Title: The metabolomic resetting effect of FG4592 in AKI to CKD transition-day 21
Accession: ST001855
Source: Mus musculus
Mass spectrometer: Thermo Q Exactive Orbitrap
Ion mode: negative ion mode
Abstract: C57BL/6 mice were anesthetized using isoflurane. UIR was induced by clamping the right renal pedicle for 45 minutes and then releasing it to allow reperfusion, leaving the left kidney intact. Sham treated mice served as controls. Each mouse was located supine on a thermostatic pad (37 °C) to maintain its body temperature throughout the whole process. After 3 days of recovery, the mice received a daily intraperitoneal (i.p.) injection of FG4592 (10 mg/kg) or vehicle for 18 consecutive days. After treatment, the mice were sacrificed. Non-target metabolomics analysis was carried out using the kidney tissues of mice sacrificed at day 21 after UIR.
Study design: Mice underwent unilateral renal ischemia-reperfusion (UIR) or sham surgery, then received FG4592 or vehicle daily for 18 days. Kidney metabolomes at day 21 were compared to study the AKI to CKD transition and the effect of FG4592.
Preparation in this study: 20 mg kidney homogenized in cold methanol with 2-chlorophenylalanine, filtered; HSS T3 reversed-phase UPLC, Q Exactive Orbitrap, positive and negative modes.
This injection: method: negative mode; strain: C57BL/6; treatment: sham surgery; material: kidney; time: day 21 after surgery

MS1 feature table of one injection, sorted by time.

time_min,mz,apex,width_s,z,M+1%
2.80,257.078,3.0e4,11,-,-
2.81,242.078,7.2e4,5,-,-
2.81,134.895,2.6e4,6,-,-
2.81,288.084,2.6e4,5,-,-
2.81,134.046,3.7e5,16,-,-
2.81,144.065,2.6e5,13,-,-
2.81,145.049,1.7e5,4,-,-
2.81,180.015,8.1e4,9,-,-
2.81,230.012,3.9e4,5,-,-
2.81,442.053,3.7e4,5,-,-
2.82,87.007,4.1e5,9,-,-
2.83,131.034,2.3e5,22,-,-
2.83,127.014,1.5e5,23,-,-
2.83,236.870,2.7e4,14,-,-
2.83,194.915,2.5e4,4,-,-
2.85,130.982,5.0e5,7,-,-
2.85,137.023,2.4e5,7,-,-
2.85,238.870,4.0e4,18,-,-
2.86,144.065,3.4e5,3,-,-
2.86,333.121,5.7e4,5,-,-
2.86,316.890,2.7e4,30,-,-
2.87,145.049,1.7e5,3,-,-
2.87,248.054,8.6e4,4,-,-
2.87,222.077,6.2e4,20,-,-
2.87,310.097,3.9e4,4,-,-
2.87,286.912,2.6e4,8,-,-
2.87,429.116,2.9e4,3,-,-
2.88,104.034,2.1e5,5,-,-
2.88,294.048,1.7e5,5,1,19
2.88,292.141,1.4e5,13,-,-
2.88,236.002,1.1e5,4,-,-
2.88,279.992,6.0e4,4,-,-
2.88,310.025,3.2e4,3,-,-
2.89,96.968,1.4e5,12,-,-
2.89,245.013,1.3e5,8,-,-
2.89,274.094,1.2e5,19,1,17
2.89,249.981,7.8e4,4,-,-
2.89,151.018,4.3e4,7,-,-
2.89,119.049,3.1e4,5,-,-
2.89,383.123,2.7e4,2,-,-
